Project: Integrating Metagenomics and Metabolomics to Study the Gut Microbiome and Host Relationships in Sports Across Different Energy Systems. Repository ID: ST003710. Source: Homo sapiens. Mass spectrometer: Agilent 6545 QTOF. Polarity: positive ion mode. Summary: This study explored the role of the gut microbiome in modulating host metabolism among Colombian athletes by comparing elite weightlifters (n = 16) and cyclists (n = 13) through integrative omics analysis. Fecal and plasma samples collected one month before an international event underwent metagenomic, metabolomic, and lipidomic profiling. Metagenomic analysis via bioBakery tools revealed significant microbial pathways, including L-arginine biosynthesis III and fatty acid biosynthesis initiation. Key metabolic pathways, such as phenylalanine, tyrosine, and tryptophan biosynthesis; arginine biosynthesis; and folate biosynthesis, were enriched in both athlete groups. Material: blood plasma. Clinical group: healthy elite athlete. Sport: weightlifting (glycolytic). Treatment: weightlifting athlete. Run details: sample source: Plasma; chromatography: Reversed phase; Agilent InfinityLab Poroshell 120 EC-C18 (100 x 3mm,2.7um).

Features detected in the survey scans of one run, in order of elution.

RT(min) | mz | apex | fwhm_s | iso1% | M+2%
16.22 | 677.560 | 3.7e3 | 26 | - | -
16.22 | 85.941 | 2.4e3 | 8 | - | -
16.22 | 80.940 | 2.3e3 | 4 | - | -
16.24 | 299.259 | 7.5e3 | 6 | - | -
16.24 | 568.444 | 5.8e3 | 4 | - | -
16.24 | 559.475 | 3.8e3 | 5 | - | -
16.24 | 579.403 | 3.1e3 | 5 | - | -
16.24 | 753.559 | 2.9e3 | 8 | - | -
16.24 | 95.085 | 2.5e3 | 12 | - | -
16.24 | 801.611 | 2.2e3 | 6 | - | -
16.24 | 121.101 | 2.1e3 | 10 | - | -
16.25 | 253.254 | 5.2e3 | 4 | - | -
16.25 | 623.454 | 3.3e3 | 6 | - | -
16.25 | 57.070 | 3.0e3 | 64 | - | -
16.25 | 751.551 | 2.9e3 | 19 | - | -
16.25 | 742.643 | 1.8e3 | 16 | - | -
16.25 | 610.183 | 1.5e3 | 9 | - | -
16.27 | 381.301 | 9.2e3 | 4 | - | -
16.27 | 734.614 | 2.9e3 | 9 | - | -
16.27 | 441.299 | 2.3e3 | 7 | - | -
16.27 | 517.387 | 2.3e3 | 4 | - | -
16.27 | 736.577 | 2.2e3 | 7 | - | -
16.27 | 751.572 | 2.1e3 | 7 | - | -
16.27 | 658.519 | 1.8e3 | 13 | - | -
16.27 | 888.803 | 1.6e3 | 6 | - | -
16.29 | 495.405 | 8.0e3 | 5 | 33 | -
16.29 | 590.451 | 3.0e3 | 29 | - | -
16.29 | 477.394 | 3.0e3 | 4 | - | -
16.29 | 420.320 | 3.0e3 | 30 | - | -
16.29 | 520.422 | 2.6e3 | 4 | - | -
16.29 | 541.448 | 2.2e3 | 8 | - | -
16.29 | 912.236 | 1.7e3 | 18 | - | -
16.30 | 523.436 | 8.4e3 | 5 | 44 | -
16.30 | 601.441 | 6.5e3 | 6 | 83 | -
16.30 | 524.418 | 5.9e3 | 4 | - | -
16.30 | 749.532 | 2.2e3 | 24 | - | -
16.30 | 212.237 | 2.0e3 | 10 | - | -
16.30 | 539.432 | 1.7e3 | 5 | - | -
16.32 | 284.296 | 4.6e3 | 5 | - | -
16.32 | 452.395 | 3.1e3 | 16 | - | -
16.32 | 177.113 | 2.5e3 | 14 | - | -
16.32 | 575.502 | 2.5e3 | 10 | - | -
16.32 | 824.654 | 2.1e3 | 8 | - | -
16.32 | 558.462 | 1.7e3 | 12 | - | -
16.32 | 721.559 | 1.6e3 | 6 | - | -
16.32 | 825.592 | 1.5e3 | 9 | - | -
16.34 | 719.534 | 1.5e3 | 6 | - | -
16.35 | 197.190 | 2.7e3 | 7 | - | -
16.35 | 793.650 | 2.2e3 | 21 | - | -
16.35 | 829.613 | 2.1e3 | 21 | - | -
16.35 | 842.491 | 1.5e3 | 9 | - | -
16.37 | 480.391 | 7.3e3 | 4 | - | -
16.37 | 832.688 | 3.5e3 | 57 | - | -
16.37 | 884.509 | 2.2e3 | 9 | - | -
16.39 | 642.631 | 5.1e3 | 6 | - | -
16.39 | 458.348 | 2.1e3 | 45 | - | -
16.40 | 740.559 | 2.2e3 | 12 | - | -
16.40 | 399.250 | 1.6e3 | 8 | - | -
16.42 | 850.261 | 3.7e3 | 17 | 84 | 84
16.42 | 713.234 | 3.1e3 | 38 | - | -
16.42 | 753.583 | 2.7e3 | 12 | - | -
16.42 | 719.578 | 2.1e3 | 48 | - | -
16.42 | 817.624 | 1.5e3 | 11 | - | -
16.42 | 878.575 | 1.5e3 | 7 | - | -
16.44 | 728.577 | 4.1e3 | 50 | - | -
16.44 | 343.016 | 3.7e3 | 45 | - | -
16.44 | 1052.770 | 3.2e3 | 5 | - | -
16.44 | 750.603 | 1.6e3 | 6 | - | -
16.45 | 436.365 | 5.3e3 | 4 | - | -
16.45 | 753.563 | 3.2e3 | 15 | - | -
16.45 | 742.622 | 2.9e3 | 13 | - | -
16.45 | 799.572 | 2.5e3 | 16 | - | -
16.47 | 222.086 | 7.5e3 | 44 | - | -
16.47 | 400.985 | 3.0e3 | 44 | - | -
16.47 | 281.084 | 1.7e3 | 12 | - | -
16.47 | 825.629 | 1.4e3 | 8 | - | -
16.48 | 513.388 | 7.9e3 | 5 | 55 | -
16.48 | 773.624 | 4.8e3 | 16 | - | -
16.48 | 1008.742 | 4.1e3 | 5 | - | -
16.48 | 415.037 | 4.0e3 | 45 | - | -
16.48 | 708.132 | 1.6e3 | 8 | - | -
16.48 | 402.359 | 1.6e3 | 8 | - | -
16.48 | 587.459 | 1.6e3 | 8 | - | -
16.50 | 495.406 | 8.9e3 | 6 | - | -
16.50 | 666.640 | 5.0e3 | 18 | 56 | -
16.50 | 575.501 | 1.6e3 | 7 | - | -
16.50 | 895.005 | 1.6e3 | 13 | - | -
16.52 | 496.420 | 5.5e3 | 9 | 43 | -
16.52 | 517.388 | 5.1e3 | 4 | - | -
16.52 | 610.505 | 4.2e3 | 11 | - | -
16.52 | 828.607 | 3.8e3 | 49 | - | -
16.52 | 748.530 | 3.4e3 | 75 | - | -
16.52 | 773.653 | 3.4e3 | 31 | - | -
16.52 | 543.402 | 2.4e3 | 5 | - | -
16.52 | 97.101 | 2.4e3 | 5 | - | -
16.52 | 800.583 | 2.4e3 | 8 | - | -
16.52 | 295.227 | 2.2e3 | 11 | - | -
16.52 | 549.451 | 2.1e3 | 11 | - | -
16.52 | 848.654 | 2.1e3 | 9 | - | -
16.52 | 854.626 | 2.0e3 | 41 | - | -
16.52 | 543.429 | 1.6e3 | 11 | - | -
16.53 | 341.306 | 9.4e3 | 4 | - | -
16.53 | 340.357 | 9.1e3 | 8 | 32 | -
16.53 | 553.391 | 5.6e3 | 12 | 40 | -
16.53 | 491.374 | 5.4e3 | 4 | - | -
16.53 | 441.300 | 4.3e3 | 4 | - | -
16.53 | 964.716 | 4.0e3 | 4 | - | -
16.53 | 71.086 | 3.4e3 | 24 | - | -
16.53 | 482.861 | 2.3e3 | 5 | - | -
16.53 | 669.495 | 2.3e3 | 7 | - | -
16.53 | 95.086 | 2.2e3 | 9 | - | -
16.53 | 859.605 | 2.1e3 | 19 | - | -
16.53 | 817.594 | 2.1e3 | 21 | - | -
16.53 | 589.445 | 2.1e3 | 20 | - | -
16.53 | 983.056 | 1.7e3 | 12 | - | -
16.53 | 304.333 | 1.7e3 | 50 | - | -
16.55 | 433.086 | 3.3e3 | 46 | - | -
16.55 | 121.028 | 2.7e3 | 18 | - | -
16.55 | 710.219 | 2.7e3 | 18 | - | -
16.55 | 870.650 | 2.4e3 | 24 | - | -
16.55 | 746.674 | 2.3e3 | 10 | - | -
16.55 | 736.528 | 2.2e3 | 24 | - | -
16.55 | 682.513 | 2.0e3 | 7 | - | -
16.55 | 815.579 | 1.7e3 | 15 | - | -
16.55 | 369.428 | 1.7e3 | 10 | - | -
16.55 | 742.649 | 1.7e3 | 9 | - | -
16.57 | 547.520 | 5.0e3 | 7 | - | -
16.57 | 749.536 | 2.4e3 | 24 | - | -
16.57 | 122.054 | 2.3e3 | 10 | - | -
16.57 | 894.667 | 1.6e3 | 15 | - | -
16.58 | 505.426 | 6.5e3 | 5 | - | -
16.58 | 920.690 | 6.2e3 | 4 | 45 | -
16.58 | 223.082 | 4.5e3 | 41 | - | -
16.58 | 531.438 | 3.1e3 | 7 | - | -
16.58 | 263.238 | 2.7e3 | 14 | - | -
16.58 | 714.233 | 2.5e3 | 49 | - | -
16.58 | 469.362 | 2.1e3 | 4 | - | -
16.58 | 719.538 | 2.0e3 | 18 | - | -
16.58 | 221.127 | 1.9e3 | 12 | - | -
16.58 | 633.470 | 1.8e3 | 5 | - | -
16.58 | 341.053 | 1.8e3 | 16 | - | -
16.60 | 484.343 | 8.9e3 | 4 | 38 | -
16.60 | 563.075 | 7.1e3 | 44 | - | -
16.60 | 669.176 | 4.3e3 | 43 | 58 | -
16.60 | 707.131 | 3.8e3 | 38 | - | -
16.60 | 475.003 | 3.0e3 | 44 | - | -
16.60 | 285.010 | 1.9e3 | 6 | - | -
16.60 | 391.357 | 1.8e3 | 4 | - | -
16.60 | 854.619 | 1.7e3 | 15 | - | -
16.60 | 834.713 | 1.5e3 | 6 | - | -
16.62 | 223.064 | 5.6e3 | 6 | - | -
16.62 | 147.066 | 3.4e3 | 42 | - | -
16.62 | 565.073 | 3.4e3 | 47 | - | -
16.62 | 541.451 | 2.7e3 | 6 | - | -
16.62 | 447.119 | 2.5e3 | 33 | - | -
16.62 | 266.999 | 2.5e3 | 36 | - | -
16.62 | 356.106 | 2.3e3 | 15 | - | -
16.62 | 209.012 | 2.1e3 | 20 | - | -
16.62 | 405.374 | 1.8e3 | 8 | - | -
16.62 | 818.661 | 1.6e3 | 8 | - | -
16.62 | 596.499 | 1.6e3 | 5 | - | -
16.63 | 667.177 | 8.2e3 | 39 | - | -
16.63 | 876.664 | 6.3e3 | 5 | 65 | -
16.63 | 668.178 | 6.1e3 | 39 | - | -
16.63 | 207.032 | 5.5e3 | 41 | - | -
16.63 | 712.233 | 5.3e3 | 31 | - | -
16.63 | 564.075 | 4.2e3 | 37 | - | -
16.65 | 705.133 | 6.2e3 | 39 | 60 | -
16.65 | 540.448 | 4.1e3 | 13 | - | -
16.65 | 740.558 | 2.1e3 | 19 | - | -
16.65 | 447.347 | 2.0e3 | 6 | - | -
16.67 | 425.306 | 4.7e3 | 5 | - | -
16.67 | 636.594 | 4.5e3 | 8 | - | -
16.67 | 734.621 | 2.2e3 | 14 | - | -
16.67 | 767.660 | 1.9e3 | 15 | - | -
16.67 | 399.251 | 1.8e3 | 10 | - | -
16.68 | 748.580 | 3.1e3 | 83 | - | -
16.68 | 692.619 | 3.1e3 | 13 | - | -
16.68 | 150.027 | 2.9e3 | 9 | - | -
16.68 | 774.654 | 2.6e3 | 21 | - | -
16.68 | 155.071 | 2.5e3 | 24 | - | -
16.68 | 815.689 | 2.1e3 | 72 | - | -
16.70 | 425.364 | 4.3e3 | 23 | - | -
16.70 | 565.568 | 3.3e3 | 56 | - | -
16.70 | 420.320 | 3.0e3 | 14 | - | -
16.70 | 849.276 | 1.7e3 | 11 | - | -
16.70 | 815.578 | 1.6e3 | 7 | - | -
16.70 | 212.238 | 1.5e3 | 17 | - | -
16.72 | 149.045 | 7.5e3 | 48 | - | -
16.72 | 225.043 | 6.6e3 | 41 | - | -
16.72 | 584.475 | 4.8e3 | 11 | 33 | -
16.72 | 764.597 | 3.9e3 | 24 | - | -
16.72 | 826.623 | 3.8e3 | 24 | 51 | -
16.72 | 708.132 | 2.4e3 | 15 | - | -
16.72 | 281.083 | 1.8e3 | 5 | - | -
16.72 | 85.101 | 1.6e3 | 6 | - | -
16.72 | 127.148 | 1.5e3 | 9 | - | -
16.73 | 637.598 | 2.0e3 | 7 | - | -
16.75 | 1080.807 | 1.8e3 | 9 | - | -
16.77 | 628.501 | 4.3e3 | 11 | - | -
16.77 | 119.085 | 1.8e3 | 8 | - | -
16.77 | 441.300 | 1.8e3 | 6 | - | -
16.77 | 557.414 | 1.8e3 | 10 | - | -
16.77 | 750.606 | 1.5e3 | 10 | - | -
16.78 | 820.618 | 9.4e3 | 174 | - | -
16.78 | 776.580 | 4.3e3 | 61 | 53 | -
16.78 | 924.271 | 2.6e3 | 19 | 84 | 77
16.78 | 733.598 | 2.3e3 | 13 | - | -
16.80 | 515.371 | 3.6e3 | 4 | - | -
16.80 | 547.403 | 3.5e3 | 66 | - | -
16.80 | 563.430 | 3.0e3 | 9 | - | -
16.80 | 524.443 | 2.3e3 | 11 | - | -
16.80 | 488.395 | 2.2e3 | 5 | - | -
16.80 | 736.577 | 2.0e3 | 8 | - | -
16.80 | 850.607 | 1.6e3 | 18 | - | -
16.81 | 672.528 | 3.3e3 | 10 | - | -
16.81 | 327.254 | 2.7e3 | 5 | - | -
16.81 | 402.358 | 2.3e3 | 23 | - | -
16.81 | 575.504 | 1.8e3 | 5 | - | -
16.81 | 558.458 | 1.8e3 | 5 | - | -
16.81 | 1046.790 | 1.7e3 | 9 | - | -
16.83 | 521.422 | 9.5e3 | 3 | 35 | -
16.83 | 773.625 | 4.8e3 | 10 | - | -
16.83 | 637.503 | 3.8e3 | 6 | - | -
16.83 | 615.520 | 3.7e3 | 8 | - | -
16.83 | 701.411 | 3.2e3 | 27 | - | -
16.83 | 497.422 | 2.8e3 | 5 | - | -
16.83 | 799.633 | 2.6e3 | 19 | - | -
16.83 | 750.580 | 1.5e3 | 7 | - | -
16.85 | 654.604 | 4.8e3 | 8 | 51 | -
16.85 | 709.516 | 4.2e3 | 23 | - | -
16.85 | 503.410 | 3.2e3 | 17 | - | -
16.85 | 716.559 | 2.8e3 | 71 | 71 | -
16.85 | 910.014 | 2.5e3 | 26 | - | -
16.85 | 769.717 | 2.1e3 | 9 | - | -
16.85 | 102.092 | 2.1e3 | 8 | - | -
16.85 | 610.504 | 2.1e3 | 19 | - | -
16.85 | 754.571 | 1.9e3 | 7 | - | -
16.85 | 924.688 | 1.9e3 | 6 | - | -
16.85 | 1047.266 | 1.7e3 | 7 | - | -
16.85 | 85.101 | 1.7e3 | 8 | - | -
16.85 | 992.743 | 1.6e3 | 6 | - | -
16.86 | 815.632 | 5.3e3 | 48 | - | -
16.86 | 543.430 | 2.1e3 | 14 | - | -
16.88 | 850.255 | 3.5e3 | 10 | - | -
16.88 | 608.394 | 2.5e3 | 29 | - | -
16.88 | 833.688 | 2.3e3 | 10 | - | -
16.88 | 848.641 | 2.1e3 | 6 | - | -
16.88 | 297.101 | 1.6e3 | 6 | - | -
16.88 | 738.616 | 1.4e3 | 7 | - | -
16.90 | 708.513 | 7.6e3 | 24 | - | -
16.90 | 896.452 | 4.4e3 | 107 | 64 | -
16.90 | 738.573 | 3.6e3 | 29 | - | -
16.90 | 283.263 | 3.5e3 | 10 | - | -
16.90 | 551.469 | 3.3e3 | 6 | - | -
16.90 | 802.570 | 2.5e3 | 13 | - | -
16.90 | 265.253 | 2.3e3 | 11 | - | -
16.90 | 587.450 | 2.3e3 | 17 | - | -
16.90 | 829.610 | 1.8e3 | 8 | - | -
16.91 | 591.460 | 9.2e3 | 15 | 41 | -
16.91 | 747.574 | 6.9e3 | 113 | - | -
16.91 | 840.486 | 4.3e3 | 77 | 64 | -
16.91 | 851.255 | 3.4e3 | 9 | 78 | -
16.91 | 774.635 | 3.2e3 | 5 | - | -
16.91 | 809.701 | 2.1e3 | 9 | - | -
16.91 | 904.477 | 1.8e3 | 8 | - | -
16.93 | 837.620 | 9.3e3 | 201 | - | -
16.93 | 804.604 | 4.0e3 | 7 | - | -
16.93 | 671.468 | 2.8e3 | 15 | - | -
16.93 | 233.154 | 2.1e3 | 6 | - | -
16.93 | 722.559 | 1.8e3 | 8 | - | -
16.93 | 589.444 | 1.7e3 | 9 | - | -
16.95 | 796.737 | 2.1e3 | 21 | - | -
16.96 | 327.382 | 3.8e3 | 152 | - | -
16.96 | 773.651 | 3.1e3 | 13 | - | -
16.96 | 774.657 | 2.5e3 | 10 | - | -
16.96 | 752.638 | 1.8e3 | 10 | - | -
16.96 | 227.201 | 1.8e3 | 10 | - | -
16.98 | 858.496 | 8.8e3 | 96 | 50 | -
16.98 | 726.571 | 8.3e3 | 6 | - | -
16.98 | 463.401 | 4.9e3 | 6 | - | -
16.98 | 718.534 | 3.9e3 | 181 | - | -
16.98 | 723.509 | 3.3e3 | 103 | - | -
16.98 | 575.498 | 2.9e3 | 11 | - | -
16.98 | 631.435 | 2.8e3 | 7 | - | -
16.98 | 507.429 | 2.4e3 | 4 | - | -
16.98 | 694.497 | 2.2e3 | 13 | - | -
16.98 | 69.070 | 1.7e3 | 11 | - | -
17.00 | 436.400 | 8.9e3 | 4 | - | -
17.00 | 1002.287 | 6.8e3 | 33 | 50 | -
17.00 | 98.984 | 5.9e3 | 9 | - | -
17.00 | 547.436 | 4.5e3 | 10 | - | -
17.00 | 722.531 | 3.4e3 | 10 | - | -
17.00 | 898.462 | 2.7e3 | 47 | - | -
17.00 | 435.357 | 2.6e3 | 4 | - | -
17.00 | 741.560 | 2.3e3 | 29 | - | -
17.00 | 749.529 | 2.2e3 | 8 | - | -
17.00 | 631.484 | 2.0e3 | 8 | - | -
17.01 | 375.348 | 9.0e3 | 6 | - | -
17.01 | 107.049 | 4.1e3 | 18 | - | -
17.01 | 688.500 | 3.8e3 | 4 | - | -
17.01 | 271.319 | 3.4e3 | 114 | - | -
17.01 | 682.488 | 3.3e3 | 37 | - | -
17.01 | 824.615 | 3.1e3 | 45 | - | -
17.01 | 59.050 | 2.0e3 | 9 | - | -
17.03 | 299.351 | 6.6e3 | 108 | - | -
17.03 | 607.392 | 3.9e3 | 34 | - | -
17.03 | 429.374 | 3.3e3 | 25 | - | -
17.03 | 416.390 | 2.2e3 | 5 | - | -
17.03 | 794.724 | 1.7e3 | 12 | - | -
17.05 | 431.353 | 6.2e3 | 11 | - | -
17.05 | 549.409 | 3.0e3 | 9 | - | -
17.05 | 694.546 | 3.0e3 | 20 | - | -
17.05 | 263.237 | 2.8e3 | 6 | - | -
17.05 | 968.383 | 2.3e3 | 8 | - | -
17.05 | 884.607 | 2.1e3 | 4 | - | -
17.05 | 983.057 | 1.7e3 | 6 | - | -
17.06 | 177.055 | 6.6e3 | 14 | - | -
17.06 | 862.629 | 5.6e3 | 11 | 69 | -
17.06 | 541.368 | 3.3e3 | 14 | - | -
17.06 | 163.112 | 3.0e3 | 21 | - | -
17.06 | 340.352 | 2.8e3 | 15 | - | -
17.06 | 909.344 | 2.4e3 | 15 | - | -
17.06 | 406.376 | 2.4e3 | 4 | - | -
17.06 | 321.316 | 2.3e3 | 13 | - | -
17.06 | 277.216 | 2.1e3 | 10 | - | -
17.06 | 578.127 | 1.9e3 | 5 | - | -
17.08 | 391.358 | 6.0e3 | 8 | 41 | -
17.08 | 924.017 | 3.2e3 | 85 | - | -
17.08 | 123.117 | 2.5e3 | 7 | - | -
17.08 | 1003.241 | 2.0e3 | 5 | - | -
17.08 | 898.681 | 1.8e3 | 5 | - | -
17.08 | 310.312 | 1.7e3 | 5 | - | -
17.10 | 399.252 | 2.2e3 | 13 | - | -
17.11 | 607.253 | 9.0e3 | 4 | - | -
17.11 | 286.131 | 8.9e3 | 4 | - | -
17.11 | 583.254 | 8.7e3 | 5 | - | -
17.11 | 613.183 | 7.1e3 | 21 | 57 | -
17.11 | 149.059 | 3.4e3 | 50 | - | -
17.11 | 613.522 | 3.1e3 | 12 | - | -
17.11 | 279.093 | 2.3e3 | 23 | - | -
17.11 | 887.529 | 2.1e3 | 26 | - | -
17.13 | 454.374 | 2.8e3 | 173 | - | -
17.13 | 577.126 | 2.6e3 | 19 | - | -
17.14 | 297.243 | 5.6e3 | 7 | - | -
17.14 | 445.390 | 5.2e3 | 6 | - | -
17.14 | 839.635 | 4.7e3 | 146 | - | -
17.14 | 139.112 | 2.2e3 | 9 | - | -
17.14 | 635.483 | 2.1e3 | 10 | - | -
17.14 | 933.512 | 1.9e3 | 17 | 85 | -
17.16 | 765.546 | 9.2e3 | 36 | - | -
17.16 | 882.491 | 9.2e3 | 84 | - | -
17.16 | 505.427 | 9.1e3 | 6 | - | -
17.16 | 523.437 | 7.4e3 | 8 | - | -
17.16 | 462.417 | 6.7e3 | 4 | - | -
17.16 | 752.562 | 6.2e3 | 49 | 52 | -
17.16 | 457.347 | 4.7e3 | 4 | - | -
17.16 | 752.521 | 4.6e3 | 9 | - | -
17.16 | 401.363 | 3.8e3 | 7 | - | -
17.16 | 695.510 | 3.8e3 | 7 | - | -
17.16 | 467.373 | 3.7e3 | 5 | - | -
17.16 | 815.581 | 3.5e3 | 9 | - | -
17.16 | 828.607 | 3.5e3 | 8 | 69 | -
17.16 | 857.587 | 3.5e3 | 42 | - | -
17.16 | 696.616 | 3.3e3 | 6 | - | -
17.16 | 859.605 | 3.2e3 | 21 | - | -
17.16 | 820.528 | 3.0e3 | 24 | - | -
17.16 | 184.088 | 2.7e3 | 14 | - | -
17.16 | 740.553 | 2.7e3 | 15 | - | -
17.16 | 402.359 | 2.6e3 | 40 | - | -
17.16 | 541.454 | 2.5e3 | 6 | - | -
17.16 | 741.549 | 2.5e3 | 5 | - | -
17.16 | 383.331 | 2.3e3 | 7 | - | -
17.16 | 712.610 | 2.0e3 | 5 | - | -
17.18 | 711.543 | 7.8e3 | 7 | 54 | -
17.18 | 740.641 | 6.4e3 | 58 | - | -
17.18 | 826.542 | 5.8e3 | 6 | 55 | -
17.18 | 751.569 | 5.8e3 | 24 | - | -
17.18 | 565.405 | 5.5e3 | 11 | - | -
17.18 | 764.594 | 5.5e3 | 25 | - | -
17.18 | 545.418 | 4.3e3 | 7 | - | -
17.18 | 889.806 | 4.1e3 | 50 | - | -
17.18 | 592.495 | 4.0e3 | 6 | - | -
17.18 | 563.430 | 4.0e3 | 10 | - | -
17.18 | 403.359 | 3.5e3 | 34 | - | -
17.18 | 564.398 | 3.5e3 | 7 | - | -
17.18 | 753.580 | 3.5e3 | 5 | 57 | -
17.18 | 860.616 | 3.4e3 | 28 | - | -
17.18 | 907.853 | 3.2e3 | 66 | - | -
17.18 | 835.661 | 3.0e3 | 21 | - | -
17.18 | 575.541 | 2.9e3 | 37 | - | -
17.18 | 559.516 | 2.9e3 | 13 | - | -
17.18 | 824.646 | 2.8e3 | 49 | - | -
17.18 | 794.721 | 2.7e3 | 9 | - | -
17.18 | 842.603 | 2.5e3 | 4 | - | -
17.18 | 543.402 | 2.4e3 | 5 | - | -
17.18 | 723.537 | 2.4e3 | 15 | - | -
17.18 | 728.634 | 2.0e3 | 5 | - | -
17.19 | 535.377 | 5.4e3 | 6 | - | -
17.19 | 775.604 | 5.2e3 | 201 | 50 | -
